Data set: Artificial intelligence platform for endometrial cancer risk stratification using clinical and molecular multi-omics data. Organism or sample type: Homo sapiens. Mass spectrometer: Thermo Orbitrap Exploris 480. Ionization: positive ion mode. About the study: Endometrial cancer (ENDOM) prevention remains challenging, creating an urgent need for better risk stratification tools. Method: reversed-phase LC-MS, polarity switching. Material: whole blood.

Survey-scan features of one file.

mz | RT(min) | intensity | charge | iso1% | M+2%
98.975 | 0.07 | 1.0e7 | - | - | -
98.975 | 0.13 | 1.0e7 | - | - | -
98.975 | 0.16 | 9.9e6 | - | - | -
98.975 | 0.31 | 9.8e6 | - | - | -
98.975 | 0.38 | 9.8e6 | - | - | -
98.975 | 0.51 | 1.0e7 | - | - | -
98.975 | 0.56 | 5.2e7 | 1 | 2 | 1
116.986 | 0.56 | 1.4e7 | - | - | -
79.018 | 0.56 | 1.3e7 | - | - | -
274.976 | 0.56 | 1.1e7 | - | - | -
140.002 | 0.56 | 1.1e7 | 1 | 5 | -
71.029 | 0.56 | 9.7e6 | - | - | -
256.965 | 0.56 | 7.5e6 | - | - | -
258.998 | 0.57 | 2.1e7 | 1 | 16 | 16
277.008 | 0.57 | 1.7e7 | 1 | 16 | -
261.031 | 0.58 | 8.0e7 | 1 | 28 | 27
303.078 | 0.58 | 2.4e7 | 1 | 30 | 24
284.047 | 0.58 | 2.1e7 | 1 | 25 | 27
343.021 | 0.58 | 1.5e7 | - | - | -
243.020 | 0.58 | 1.2e7 | 1 | 27 | 28
325.011 | 0.58 | 7.2e6 | 1 | 30 | 35
325.023 | 0.59 | 2.3e7 | 1 | 31 | 26
179.040 | 0.59 | 2.1e7 | - | - | -
100.024 | 0.59 | 1.9e7 | 1 | 14 | 14
163.063 | 0.59 | 1.1e7 | - | - | -
184.046 | 0.59 | 1.0e7 | 1 | 18 | 16
203.076 | 0.59 | 1.0e7 | 1 | 14 | 14
71.530 | 0.59 | 8.7e6 | - | - | -
221.087 | 0.59 | 8.1e6 | 1 | 12 | 18
162.066 | 0.59 | 8.1e6 | 1 | 13 | -
307.013 | 0.59 | 7.7e6 | 1 | 29 | 27
142.035 | 0.60 | 1.6e8 | 1 | 3 | 15
161.066 | 0.60 | 7.7e7 | - | - | -
119.019 | 0.60 | 7.5e7 | 1 | 2 | 15
101.008 | 0.60 | 5.3e7 | 1 | 2 | 15
124.024 | 0.60 | 5.3e7 | 1 | 4 | 15
161.030 | 0.60 | 4.2e7 | 1 | 12 | 14
82.014 | 0.60 | 2.5e7 | 1 | 12 | 17
143.036 | 0.60 | 1.9e7 | 1 | 11 | 6
179.077 | 0.60 | 1.5e7 | - | - | -
184.082 | 0.60 | 1.5e7 | 1 | 8 | 15
160.046 | 0.60 | 1.4e7 | 1 | 10 | 18
389.015 | 0.60 | 1.2e7 | 1 | 33 | 27
120.020 | 0.60 | 1.0e7 | 1 | 11 | 3
471.018 | 0.60 | 9.9e6 | 1 | 41 | 28
143.055 | 0.60 | 8.9e6 | 1 | 11 | 13
143.019 | 0.60 | 8.9e6 | 1 | 11 | 16
137.030 | 0.60 | 8.2e6 | - | - | -
347.005 | 0.60 | 8.2e6 | - | - | -
165.051 | 0.60 | 7.5e6 | - | - | -
102.009 | 0.60 | 7.1e6 | - | - | -
71.029 | 0.61 | 6.4e7 | - | - | -
104.992 | 0.61 | 5.6e7 | 1 | 3 | -
247.004 | 0.61 | 4.4e7 | 1 | 14 | 12
329.007 | 0.61 | 4.4e7 | 1 | 19 | 14
493.013 | 0.61 | 4.2e7 | 1 | 26 | -
82.537 | 0.61 | 3.1e7 | - | - | -
508.987 | 0.61 | 2.8e7 | - | - | -
344.981 | 0.61 | 2.2e7 | - | - | -
411.010 | 0.61 | 1.9e7 | 1 | 25 | -
575.016 | 0.61 | 1.7e7 | - | - | -
657.019 | 0.61 | 1.7e7 | - | - | -
72.028 | 0.61 | 1.3e7 | - | - | -
278.952 | 0.61 | 1.3e7 | - | - | -
360.955 | 0.61 | 8.5e6 | - | - | -
426.984 | 0.61 | 8.5e6 | - | - | -
429.008 | 0.61 | 7.6e6 | 1 | 39 | 35
268.999 | 0.62 | 1.1e8 | - | - | -
186.995 | 0.62 | 5.7e7 | - | - | -
515.008 | 0.62 | 5.2e7 | - | - | -
284.973 | 0.62 | 3.7e7 | - | - | -
433.004 | 0.62 | 3.6e7 | - | - | -
202.969 | 0.62 | 1.5e7 | - | - | -
351.001 | 0.62 | 1.0e7 | - | - | -
120.966 | 0.62 | 6.6e6 | - | - | -
381.013 | 0.63 | 1.2e7 | - | - | -
403.008 | 0.65 | 4.0e7 | - | - | -
739.062 | 0.65 | 3.6e7 | - | - | -
337.049 | 0.65 | 2.1e7 | - | - | -
761.043 | 0.65 | 1.9e7 | - | - | -
783.026 | 0.65 | 1.3e7 | - | - | -
418.982 | 0.65 | 1.1e7 | 1 | 11 | -
315.080 | 0.66 | 6.3e8 | - | - | -
359.044 | 0.66 | 1.6e8 | 1 | 11 | -
381.026 | 0.66 | 8.6e7 | 1 | 12 | -
375.018 | 0.66 | 8.3e7 | 1 | 10 | 6
733.052 | 0.66 | 3.4e7 | - | - | -
397.001 | 0.66 | 3.0e7 | - | - | -
755.034 | 0.66 | 2.9e7 | - | - | -
337.062 | 0.66 | 2.3e7 | - | - | -
390.992 | 0.66 | 1.4e7 | - | - | -
130.086 | 0.66 | 1.4e7 | - | - | -
777.016 | 0.66 | 1.4e7 | - | - | -
147.113 | 0.66 | 1.3e7 | - | - | -
771.006 | 0.66 | 1.2e7 | - | - | -
116.071 | 0.66 | 8.5e6 | - | - | -
799.000 | 0.66 | 8.0e6 | - | - | -
393.083 | 0.66 | 7.3e6 | 1 | 30 | 21
792.988 | 0.66 | 6.7e6 | - | - | -
438.985 | 0.67 | 2.0e7 | - | - | -
396.989 | 0.67 | 1.7e7 | - | - | -
417.002 | 0.67 | 1.2e7 | - | - | -
478.993 | 0.67 | 7.6e6 | - | - | -
164.930 | 0.68 | 7.7e6 | - | - | -
112.896 | 0.69 | 5.7e7 | - | - | -
96.922 | 0.69 | 3.6e7 | - | - | -
114.893 | 0.69 | 1.9e7 | - | - | -
82.945 | 0.69 | 1.6e7 | - | - | -
222.907 | 0.69 | 6.7e6 | - | - | -
98.919 | 0.70 | 1.1e7 | - | - | -
220.910 | 0.70 | 1.0e7 | - | - | -
200.068 | 0.70 | 1.0e7 | - | - | -
236.884 | 0.70 | 9.8e6 | - | - | -
280.092 | 0.70 | 7.2e6 | - | - | -
238.881 | 0.70 | 7.0e6 | - | - | -
203.053 | 0.71 | 1.4e8 | 1 | 7 | 1
156.042 | 0.71 | 4.4e7 | 1 | 5 | 7
140.068 | 0.71 | 4.2e7 | 1 | 5 | -
244.954 | 0.71 | 2.3e7 | 1 | 6 | 36
219.027 | 0.71 | 2.1e7 | 1 | 6 | 7
104.992 | 0.71 | 2.0e7 | - | - | -
184.095 | 0.71 | 1.6e7 | 1 | 9 | -
260.928 | 0.71 | 1.6e7 | - | - | -
268.999 | 0.71 | 1.5e7 | - | - | -
186.995 | 0.71 | 1.1e7 | - | - | -
191.040 | 0.71 | 1.0e7 | - | - | -
257.148 | 0.71 | 7.5e6 | - | - | -
105.110 | 0.71 | 7.3e6 | - | - | -
299.009 | 0.72 | 2.2e7 | 1 | 9 | -
83.022 | 0.72 | 1.2e7 | - | - | -
274.965 | 0.72 | 9.2e6 | - | - | -
290.939 | 0.72 | 8.7e6 | - | - | -
314.983 | 0.72 | 7.9e6 | - | - | -
160.035 | 0.73 | 1.0e7 | - | - | -
135.003 | 0.75 | 7.0e7 | - | - | -
329.020 | 0.75 | 1.7e7 | 1 | 9 | -
166.951 | 0.75 | 8.3e6 | - | - | -
344.994 | 0.75 | 6.8e6 | - | - | -
150.977 | 0.76 | 2.1e7 | 1 | 4 | 8
166.084 | 0.76 | 1.2e7 | 1 | 8 | -
182.058 | 0.76 | 8.5e6 | - | - | -
114.066 | 0.77 | 4.6e7 | 1 | 4 | -
136.048 | 0.77 | 4.5e7 | 1 | 5 | 16
187.058 | 0.77 | 2.3e7 | 1 | 6 | -
152.022 | 0.77 | 1.0e7 | - | - | -
304.975 | 0.78 | 9.5e6 | 1 | 7 | 32
162.050 | 0.79 | 2.4e7 | - | - | -
226.105 | 0.79 | 7.7e6 | - | - | -
204.123 | 0.80 | 1.8e8 | 1 | 10 | 1
118.086 | 0.80 | 2.3e7 | 1 | 6 | -
359.030 | 0.81 | 1.7e7 | - | - | -
375.004 | 0.81 | 6.8e6 | 1 | 12 | 8
135.003 | 0.82 | 1.0e8 | 1 | 3 | 1
325.013 | 0.82 | 7.9e6 | - | - | -
132.102 | 0.83 | 9.7e7 | 1 | 7 | -
159.028 | 0.83 | 5.2e7 | 1 | 5 | -
315.080 | 0.83 | 4.8e7 | 1 | 11 | -
176.066 | 0.83 | 2.6e7 | 1 | 6 | -
175.002 | 0.83 | 2.3e7 | - | - | -
182.081 | 0.83 | 1.8e7 | - | - | -
218.139 | 0.83 | 1.3e7 | - | - | -
137.046 | 0.83 | 1.2e7 | - | - | -
229.155 | 0.83 | 1.1e7 | 1 | 13 | -
403.008 | 0.83 | 1.1e7 | 1 | 12 | -
204.063 | 0.83 | 1.1e7 | 1 | 11 | -
226.045 | 0.83 | 1.1e7 | - | - | -
165.055 | 0.83 | 1.1e7 | - | - | -
130.086 | 0.83 | 8.5e6 | - | - | -
136.076 | 0.83 | 8.4e6 | - | - | -
87.100 | 0.83 | 8.2e6 | - | - | -
150.058 | 0.83 | 7.6e6 | - | - | -
116.071 | 0.83 | 7.3e6 | 1 | 8 | -
418.982 | 0.83 | 6.6e6 | - | - | -
359.044 | 0.85 | 3.9e7 | 1 | 11 | 2
337.062 | 0.85 | 3.6e7 | 1 | 10 | -
162.113 | 0.85 | 3.5e7 | 1 | 7 | -
375.018 | 0.85 | 1.5e7 | - | - | -
353.037 | 0.85 | 1.0e7 | 1 | 13 | -
381.026 | 0.86 | 2.1e7 | 1 | 12 | -
397.000 | 0.86 | 1.0e7 | 1 | 12 | 8
149.019 | 0.87 | 1.9e7 | - | - | -
329.020 | 0.88 | 7.9e6 | 1 | 9 | -
104.992 | 0.90 | 9.5e6 | - | - | -
299.009 | 0.93 | 1.7e7 | 1 | 7 | 2
314.983 | 1.10 | 9.4e6 | 1 | 9 | -
515.006 | 1.10 | 7.2e6 | 1 | 14 | -
433.005 | 1.11 | 8.1e6 | 1 | 15 | -
268.999 | 1.13 | 4.0e7 | 1 | 7 | -
284.973 | 1.13 | 2.4e7 | 1 | 7 | -
186.995 | 1.13 | 2.2e7 | 1 | 5 | 1
202.969 | 1.13 | 1.2e7 | - | - | -
136.940 | 1.13 | 7.8e6 | - | - | -
448.978 | 1.13 | 7.6e6 | 1 | 12 | 8
104.992 | 1.14 | 2.5e7 | - | - | -
340.072 | 1.18 | 8.1e6 | 1 | 10 | -
192.040 | 1.18 | 7.8e6 | - | - | -
104.992 | 1.19 | 2.8e7 | - | - | -
176.066 | 1.19 | 2.6e7 | 1 | 7 | -
86.097 | 1.19 | 9.5e6 | 1 | 7 | -
132.102 | 1.21 | 6.9e6 | 1 | 7 | -
